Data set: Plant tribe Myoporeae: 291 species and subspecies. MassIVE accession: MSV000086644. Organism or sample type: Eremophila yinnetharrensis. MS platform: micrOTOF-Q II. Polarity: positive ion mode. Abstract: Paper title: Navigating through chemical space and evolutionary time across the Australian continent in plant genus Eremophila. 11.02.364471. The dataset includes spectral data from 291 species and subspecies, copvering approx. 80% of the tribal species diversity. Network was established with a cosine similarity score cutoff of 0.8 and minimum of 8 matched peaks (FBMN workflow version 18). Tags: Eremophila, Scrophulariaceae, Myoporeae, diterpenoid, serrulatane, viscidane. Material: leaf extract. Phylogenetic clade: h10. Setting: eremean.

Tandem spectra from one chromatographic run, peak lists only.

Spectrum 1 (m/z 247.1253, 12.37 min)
79.0537 6
83.0494 100
91.0547 12
93.0693 11
105.0724 13
115.0519 6
117.0690 18
119.0852 15
129.0688 8
131.0861 17
133.0655 6
143.0856 7
145.0673 10
145.1010 6
147.0798 9
149.0981 8
153.0720 6
155.0849 10
168.0945 9
172.0878 7
183.1226 9
187.1107 7

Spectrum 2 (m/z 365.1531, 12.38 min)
83.0485 100
84.0511 4
133.0611 6
133.0942 4
137.0272 4
145.0657 13
149.0952 7
157.1056 5
159.0793 6
159.1131 4
161.0606 6
163.0754 8
165.0526 4
165.0912 4
171.1134 9
175.1159 5
183.1119 4
199.1100 8
203.1084 8
217.1245 6
245.1165 38
246.1161 10

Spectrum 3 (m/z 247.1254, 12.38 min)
79.0543 7
83.0489 100
84.0522 9
91.0557 9
93.0706 13
105.0691 17
107.0851 6
117.0692 14
119.0857 23
121.0649 8
131.0861 16
141.0713 7
143.0842 7
145.0651 15
147.0796 11
155.0846 11
159.0785 11
159.1170 6
168.0935 7
173.1329 6
183.1168 14
187.1091 8

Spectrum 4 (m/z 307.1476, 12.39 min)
83.0489 100
84.0539 6
91.0559 4
93.0692 4
105.0690 5
107.0878 3
117.0699 5
119.0866 12
131.0845 6
143.0870 4
145.0668 6
147.0788 10
149.0605 4
149.0970 4
159.0823 4
159.1152 5
163.0771 5
173.1306 4
183.1173 8
191.0685 4
201.1267 7
229.1227 4

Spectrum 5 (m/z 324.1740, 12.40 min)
83.0491 100
84.0518 6
105.0697 4
119.0852 12
131.0855 5
135.1160 4
143.0870 4
145.0654 6
147.0795 13
149.0618 5
149.0949 4
159.0795 4
159.1148 4
163.0755 4
173.1331 5
183.1169 9
187.1120 6
191.0701 5
201.1261 8
211.1139 3
229.1239 6
247.1322 7

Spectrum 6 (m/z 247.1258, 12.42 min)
79.0538 5
83.0491 100
84.0522 5
91.0543 11
93.0697 9
105.0700 14
117.0686 12
119.0857 16
121.0639 7
131.0862 14
141.0692 6
143.0867 6
145.0659 11
147.0797 9
149.0945 5
155.0863 8
159.0800 5
159.1141 6
168.0925 7
169.1009 5
183.1165 11
187.1101 6

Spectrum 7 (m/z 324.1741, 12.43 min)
83.0491 100
84.0523 5
93.0703 3
105.0699 4
119.0854 14
131.0859 3
135.1174 4
143.0861 4
145.0653 6
147.0802 14
149.0604 6
149.0906 3
159.0807 4
159.1163 4
163.0768 4
173.1324 6
183.1170 8
187.1104 6
191.0704 7
201.1283 9
229.1226 7
247.1338 8

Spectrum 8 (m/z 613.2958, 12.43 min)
83.0490 88
84.0533 4
119.0863 8
135.1166 6
143.0847 4
147.0810 18
149.0597 3
165.0921 4
173.1329 5
183.1172 9
187.1108 17
191.0699 26
192.0722 3
201.1268 27
202.1313 4
209.0819 13
211.1134 3
229.1224 47
230.1252 8
247.1330 100
248.1358 13
307.1529 10

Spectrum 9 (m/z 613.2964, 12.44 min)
83.0493 80
84.0530 5
119.0858 8
135.1167 6
143.0858 3
147.0806 19
149.0599 4
163.0748 3
165.0903 4
173.1316 4
183.1165 10
185.1307 3
187.1126 17
191.0707 22
201.1279 29
202.1309 4
209.0813 13
229.1225 49
230.1255 8
247.1334 100
248.1364 16
307.1530 9

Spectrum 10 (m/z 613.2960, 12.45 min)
83.0492 89
84.0529 4
119.0861 10
135.1178 5
147.0806 21
149.0606 5
165.0911 5
173.1317 4
183.1177 9
185.1313 3
187.1117 15
191.0706 27
201.1270 31
202.1295 5
209.0810 12
211.1128 3
219.1375 3
229.1223 47
230.1253 8
247.1333 100
248.1368 16
307.1543 8

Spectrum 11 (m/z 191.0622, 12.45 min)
53.0364 6
65.0366 9
69.0316 11
77.0365 32
79.0557 37
91.0537 100
92.0579 7
93.0719 9
94.0720 15
103.0541 10
105.0694 33
107.0858 18
115.0563 13
117.0718 29
118.0745 11
119.0877 15
121.0662 15
128.0620 8
135.0806 13
145.0639 17
147.0754 7
148.0484 6

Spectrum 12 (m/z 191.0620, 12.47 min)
65.0383 11
67.0516 6
77.0369 28
79.0546 20
80.0588 8
91.0540 100
92.0602 6
93.0706 25
103.0523 19
104.0582 9
105.0324 7
105.0671 22
107.0887 16
115.0543 31
117.0700 38
119.0859 21
121.0631 15
128.0650 8
132.0598 12
134.0723 6
135.0773 7
145.0663 18

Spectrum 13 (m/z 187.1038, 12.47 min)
79.0517 12
91.0523 20
105.0667 8
115.0554 7
116.0581 8
119.0863 12
128.0646 12
129.0706 23
131.0836 10
141.0706 12
142.0762 9
143.0818 17
144.0563 8
144.0878 9
154.0737 13
157.0650 16
159.1169 10
169.1023 15
169.1307 9
171.0828 9
172.0892 100
173.0957 20

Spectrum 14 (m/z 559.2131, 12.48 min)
83.0487 33
105.0720 4
145.0741 3
149.0997 3
157.1047 2
167.0698 3
177.0537 6
177.0849 2
184.1743 2
189.0516 3
195.0648 6
199.1291 3
217.1211 7
227.1051 3
245.1167 100
246.1227 12
247.1327 4
263.1216 4
305.1367 10
305.1928 4
357.1371 4

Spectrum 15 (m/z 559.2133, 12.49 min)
83.0489 33
84.0522 3
97.0284 2
131.0891 2
135.0800 4
149.0999 2
153.0855 2
173.0894 2
177.0561 6
179.0728 3
181.0813 3
189.0477 2
195.0643 6
195.1035 3
199.1133 4
217.1146 7
217.1648 4
245.1174 100
246.1213 16
267.0858 6
297.0522 2
305.1422 9

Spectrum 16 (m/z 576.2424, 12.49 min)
49.9041 3
83.0492 38
135.1345 3
147.0703 4
163.0812 3
177.0546 6
195.0626 6
195.0950 5
217.1208 5
227.1030 4
245.1164 100
246.1200 16
261.0969 3
267.0845 7
305.1389 16
306.1530 7
307.1525 3
439.2645 3

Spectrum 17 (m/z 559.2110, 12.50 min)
83.0494 28
84.0527 3
107.0998 3
111.0766 3
149.0618 4
149.0974 4
163.0981 2
171.1165 3
177.0494 3
195.0676 5
199.1102 5
201.1215 2
207.0597 5
218.1225 3
225.0748 3
245.1166 100
246.1199 19
247.1243 4
263.1572 3
267.0796 3
305.1429 11
306.1488 3

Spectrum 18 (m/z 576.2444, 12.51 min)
77.0401 4
83.0477 22
107.0829 3
153.0764 3
177.0557 6
195.0655 10
245.1169 100
246.1193 19
246.2171 3
247.1241 3
267.0852 4
305.1379 26
306.1503 3
332.2955 3
357.1372 4
439.1537 3

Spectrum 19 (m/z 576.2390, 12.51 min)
83.0485 17
109.0624 4
149.0622 3
167.0673 2
167.1000 3
173.1342 4
177.0551 4
195.0688 9
201.1270 3
217.1116 3
227.1025 3
245.1170 100
245.2199 6
246.1230 17
247.1270 4
247.1659 3
275.1987 2
305.1356 20
306.1423 4
307.1419 3
457.1786 2
485.1935 3

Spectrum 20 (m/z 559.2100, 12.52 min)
83.0487 24
149.0587 4
149.0986 3
159.0831 2
177.0485 5
189.0574 3
195.0588 6
196.0586 3
199.1146 4
201.1157 3
203.1159 4
207.0622 4
217.1219 5
245.1155 100
246.1194 21
263.1239 7
267.0844 3
305.1386 9
357.1307 3
417.8620 2
499.1934 3
542.2039 2

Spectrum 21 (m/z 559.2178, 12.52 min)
83.0505 17
133.0665 5
149.0984 3
157.1049 3
165.0579 2
177.0597 2
181.0945 2
189.0555 2
193.0776 2
195.0686 5
199.1119 4
201.1328 4
207.0734 3
209.0901 3
245.1169 100
246.1211 11
263.1270 3
275.1391 2
305.1402 5
313.2119 3
381.2144 3
421.1320 3

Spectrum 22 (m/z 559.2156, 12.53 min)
83.0513 15
84.0538 4
135.0758 3
145.0657 2
149.0623 3
149.0952 3
159.0787 3
177.0514 5
191.0702 3
195.0620 5
199.1125 5
201.1334 3
207.0627 3
217.1246 4
227.1069 3
245.1178 100
246.1210 23
247.1143 3
263.1306 3
267.0911 3
305.1398 12
306.1413 3

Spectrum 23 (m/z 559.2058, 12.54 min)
83.0504 20
117.0687 2
135.0780 3
149.0957 6
153.0816 3
159.0778 4
171.1128 3
177.0521 6
192.0873 2
195.0679 4
199.1198 3
207.0704 4
217.1583 3
223.1299 4
227.1175 4
245.1169 100
246.1174 10
267.0891 3
305.1434 9
341.1641 2
439.1664 2
479.3175 3

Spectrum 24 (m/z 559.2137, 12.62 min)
83.0486 26
109.0625 4
147.0439 4
172.1145 6
195.0604 7
201.1263 7
207.0688 7
217.1183 4
227.1067 4
245.1173 100
246.1194 18
263.1292 12
267.0823 6
293.1665 5
305.1318 16
305.2666 5

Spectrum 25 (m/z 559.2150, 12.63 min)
83.0484 43
155.0892 5
177.0503 5
181.0966 4
195.0711 7
199.1107 10
207.0584 6
245.1164 100
246.1227 17
305.1434 5
367.3362 13
387.1448 4

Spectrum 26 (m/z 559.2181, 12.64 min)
83.0485 27
159.1127 2
177.0889 4
190.0621 2
195.0663 5
200.1422 3
201.1295 3
207.0628 5
207.1085 3
217.1263 6
227.1094 3
245.1157 100
246.1223 10
247.1308 4
259.0865 3
263.1305 4
267.0854 6
305.1360 7
306.1453 2

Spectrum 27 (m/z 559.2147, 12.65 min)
83.0491 35
109.0603 3
135.1694 4
149.0532 3
149.0941 7
189.0554 3
195.0647 5
195.0981 5
196.0581 3
199.1091 3
201.1219 4
207.0673 7
217.1231 4
227.1089 3
245.1163 100
246.1218 11
247.1271 5
263.1248 5
277.0980 3
305.1409 12
306.1422 5
377.1559 4

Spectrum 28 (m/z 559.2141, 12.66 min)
83.0489 17
109.0927 3
121.0629 3
181.0904 3
189.0713 4
195.0649 3
199.1176 3
201.1310 3
207.0686 3
217.1284 5
245.1171 100
246.1193 23
247.1378 5
263.1222 6
275.1220 3
281.1304 3
305.0891 3
305.1350 12

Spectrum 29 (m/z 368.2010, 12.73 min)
81.0697 24
93.0681 12
105.0703 21
107.0861 12
119.0849 17
121.0666 10
131.0836 11
133.1003 44
134.1087 91
143.0833 47
145.1020 27
157.1022 11
159.1128 9
171.0815 23
171.1184 14
175.0723 9
185.1311 34
187.1473 9
189.0894 33
213.1313 18
231.1393 100
232.1365 16

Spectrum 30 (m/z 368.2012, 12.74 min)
81.0694 16
93.0715 13
105.0706 13
107.0853 18
119.0812 16
123.0443 13
131.0836 12
133.1022 47
134.1093 88
135.1128 10
143.0860 44
145.1012 24
157.1010 15
171.0790 14
175.0733 15
181.0841 10
185.1295 24
189.0907 32
213.1270 26
223.0949 12
231.1399 100
232.1429 14

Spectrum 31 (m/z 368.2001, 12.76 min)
81.0702 16
93.0704 18
105.0700 18
107.0866 14
119.0857 12
123.0428 18
129.0675 12
131.0857 18
133.1014 73
134.1080 81
143.0857 30
145.1005 29
151.0742 11
157.1028 12
171.0807 22
171.1186 11
175.0731 14
185.1329 35
189.0910 26
213.1288 25
231.1383 100
232.1417 15

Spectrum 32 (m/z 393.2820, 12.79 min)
83.0506 14
172.1077 2
293.1844 4
302.1992 3
376.2612 100
377.1786 3
377.2606 29
378.2646 7

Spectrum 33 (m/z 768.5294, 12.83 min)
347.1819 3
376.2592 100
376.4591 5
377.2664 38
378.2579 5
393.2855 72
394.2866 33
395.2842 4
443.1741 3

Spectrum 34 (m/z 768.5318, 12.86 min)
376.2588 100
377.2631 23
393.2858 76
394.2883 17
395.2880 4

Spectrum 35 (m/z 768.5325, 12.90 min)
375.8380 3
376.2604 100
377.2589 27
378.2596 2
393.2857 72
394.2822 15
394.4168 3
395.2906 4

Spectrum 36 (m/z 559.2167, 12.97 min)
83.0509 16
105.0676 8
133.0705 5
139.0757 6
189.0505 8
201.1315 6
227.1094 6
233.1126 6
245.1158 100
246.1152 20
305.1364 15
387.1226 6

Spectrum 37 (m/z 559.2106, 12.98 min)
83.0481 33
105.0693 5
149.0943 7
159.0945 4
192.0891 4
195.0801 6
207.0674 6
245.1175 100
246.1208 17
247.1225 5
263.1503 7
305.1320 11
306.1385 6
325.1328 5

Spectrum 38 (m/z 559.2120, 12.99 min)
83.0489 40
105.0704 13
134.0934 7
151.1042 5
159.1052 6
177.0553 6
206.0922 5
207.0691 6
209.1054 5
217.1255 9
226.0879 5
245.1168 100
246.1225 33
305.1371 5
323.1825 6
397.1464 6

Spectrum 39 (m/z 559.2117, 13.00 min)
83.0517 25
84.0507 7
91.0577 4
129.0720 5
150.1051 4
177.0611 6
195.0642 6
203.0687 4
207.0662 5
217.2360 4
225.0506 4
233.1047 4
245.1182 100
246.1200 24
247.1331 4
255.9552 4
305.1390 14

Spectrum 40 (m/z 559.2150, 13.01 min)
83.0493 31
105.0732 5
149.0918 5
173.0892 4
178.0538 6
199.1057 4
201.1289 5
245.1175 100
246.1259 19
247.1304 5
263.1384 10
305.1419 7
448.2149 4

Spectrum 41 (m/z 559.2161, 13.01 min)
83.0506 28
143.0504 4
144.1139 4
149.1042 4
159.0791 6
161.1030 4
173.2013 3
177.0515 7
195.0720 6
199.1156 8
217.1222 4
245.1171 100
246.1211 17
246.1884 9
247.1321 5
263.1429 7
305.1390 13
320.3035 4
483.2413 4

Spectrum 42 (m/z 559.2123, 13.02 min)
83.0490 33
146.0840 3
149.0545 4
177.0358 4
183.1182 3
195.0610 7
207.0705 5
207.1110 4
213.1453 4
217.1369 4
217.1909 4
225.0954 4
227.1080 5
245.1172 100
246.1218 22
247.1234 6
258.1324 4
263.1264 8
305.1492 9
361.2336 5
421.1575 4

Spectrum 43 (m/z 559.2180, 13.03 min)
83.0489 35
105.0727 4
129.0717 4
134.0716 3
136.0864 5
149.0939 6
159.0756 4
171.0379 4
173.1389 5
195.0603 4
199.1169 4
240.1576 5
245.1175 100
246.1207 21
247.1209 5
263.1248 6
305.1350 7

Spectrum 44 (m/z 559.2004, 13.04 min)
83.0498 42
85.0663 4
149.0569 10
149.1054 6
151.0863 4
161.0526 6
177.0566 5
195.0629 9
199.1101 7
209.0803 4
217.1150 6
227.1123 5
245.1154 100
245.2014 4
246.1201 19
262.1236 5
263.1275 9
305.1377 7

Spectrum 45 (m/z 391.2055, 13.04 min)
83.0498 17
84.0487 3
151.0915 3
159.1355 2
191.0717 2
209.0761 2
237.0809 2
245.1350 4
284.1347 3
376.2607 100
377.2627 10

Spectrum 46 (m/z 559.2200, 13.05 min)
83.0493 59
84.0501 7
123.0516 5
149.1017 5
161.0572 5
195.0651 5
199.1155 5
200.1431 9
217.1266 4
245.1195 100
246.1155 7
247.1282 12
263.1402 5
305.1303 12
402.0617 5
498.2473 4

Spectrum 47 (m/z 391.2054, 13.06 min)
83.0492 25
83.0863 4
134.1086 3
135.1132 2
137.0692 3
145.1066 3
167.0997 3
173.1331 3
187.0830 2
191.0739 2
275.1299 3
292.2475 2
293.1539 2
293.1936 3
302.1742 6
376.2599 100
377.2735 10

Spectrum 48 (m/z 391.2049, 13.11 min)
83.0490 60
123.0426 4
133.0970 3
138.1031 3
147.0820 3
159.0878 4
163.0773 4
167.1140 5
177.0551 5
187.1673 3
191.0704 22
192.0816 6
205.1272 3
233.1485 3
245.1110 3
245.1460 4
275.1328 11
276.1302 5
306.1616 3
376.2610 100
376.3854 5
377.2691 9

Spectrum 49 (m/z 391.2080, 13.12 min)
83.0495 54
93.0739 4
117.0689 5
119.0873 4
145.0629 4
147.0832 11
148.0793 3
151.0696 4
163.0721 4
167.1041 10
177.1142 3
191.0719 19
192.0824 3
209.0782 4
233.1503 3
248.1632 4
275.1359 8
276.1455 4
293.1855 4
302.2058 6
376.2599 100
377.2597 7

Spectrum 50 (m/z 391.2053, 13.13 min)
83.0491 49
84.0502 5
119.0825 6
125.0963 4
129.0699 3
135.0800 7
147.0799 11
163.0804 5
167.1068 18
191.0663 33
232.2284 4
233.1733 5
247.1296 6
275.1239 13
302.2092 3
361.2263 3
376.2605 100
377.2573 13

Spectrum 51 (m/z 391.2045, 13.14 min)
83.0483 47
84.0518 4
105.0698 6
119.0819 5
147.0789 5
147.1164 3
163.0762 3
167.1057 7
167.1610 3
191.0703 24
192.0717 5
209.1301 3
215.1296 5
245.1156 4
257.1397 3
275.1295 16
292.2300 4
302.1754 3
331.1930 3
376.2580 100
377.2640 15

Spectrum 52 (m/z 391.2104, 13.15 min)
83.0488 37
91.0588 4
119.0830 4
135.0842 4
147.0844 7
167.1068 17
191.0743 34
219.1433 4
233.1561 4
245.1218 8
275.1259 13
302.1967 3
376.2601 100
377.2640 11
377.3592 3

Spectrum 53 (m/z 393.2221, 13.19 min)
83.0485 8
121.1021 4
133.1020 4
146.1022 4
191.1424 7
201.1280 11
219.1396 3
221.1572 3
237.1402 5
255.1844 4
297.1735 9
298.1621 3
302.1816 4
376.2599 100
377.2600 28
378.2705 3

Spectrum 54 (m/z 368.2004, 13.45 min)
69.0685 14
81.0687 19
93.0713 14
107.0854 11
119.0860 12
121.1009 39
123.0423 12
131.0821 13
134.1112 27
143.0861 22
145.1015 39
151.0736 11
171.0812 11
175.0727 19
185.1331 11
187.1535 13
188.1519 10
189.0927 21
213.1277 15
231.1357 100
232.1426 15
291.1591 19

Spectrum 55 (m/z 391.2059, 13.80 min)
83.0485 23
123.1150 6
167.1065 9
191.0749 17
192.0602 9
209.0854 5
218.1339 7
229.1134 6
247.1281 9
275.1358 7
285.2040 6
293.1866 8
313.1631 6
376.2572 100
376.3442 18
377.2658 12

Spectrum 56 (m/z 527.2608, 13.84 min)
83.0481 56
160.0661 4
247.1339 100
248.1370 20
260.1458 6
263.1278 7
277.1880 4
291.1458 4
318.1390 7

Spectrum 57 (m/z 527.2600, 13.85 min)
83.0502 52
149.0961 4
201.1667 4
247.1335 100
247.2157 3
248.1304 18
249.1376 3
263.1307 5
263.2109 4

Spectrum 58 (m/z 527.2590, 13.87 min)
83.0508 37
84.0487 2
144.0695 3
149.0927 4
153.0888 2
167.0873 3
181.0849 3
181.1171 4
209.1269 4
247.1318 100
248.1368 14
280.1594 2
281.1300 2

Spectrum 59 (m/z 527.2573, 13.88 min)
83.0496 64
84.0542 4
147.0793 4
149.0950 9
247.1330 100
248.1357 19
263.1294 5
264.1431 3

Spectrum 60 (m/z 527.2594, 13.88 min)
83.0493 70
84.0502 5
104.0979 5
149.0948 7
153.1241 4
167.1012 4
181.0868 4
212.0322 4
245.1184 5
247.1322 100
248.1362 17
263.1205 6
311.1348 4

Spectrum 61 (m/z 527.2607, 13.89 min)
83.0484 74
149.1008 8
150.0980 5
181.0994 5
212.0977 4
217.0896 4
245.1073 4
247.1346 100
248.1370 20
263.1343 5

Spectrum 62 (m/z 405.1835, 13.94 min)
77.0647 6
83.0488 64
84.0558 10
117.0673 8
139.0366 6
149.1025 6
173.1332 6
199.1064 6
201.1262 6
205.1980 5
227.1020 8
228.1068 6
245.1190 100
246.1197 13
263.1288 6

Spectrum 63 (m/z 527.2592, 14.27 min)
83.0490 100
84.0532 5
84.0746 4
181.0880 8
199.0863 4
245.1183 3
247.1332 12
248.1344 4
263.1223 13
264.1290 5
281.1379 4
282.1289 3
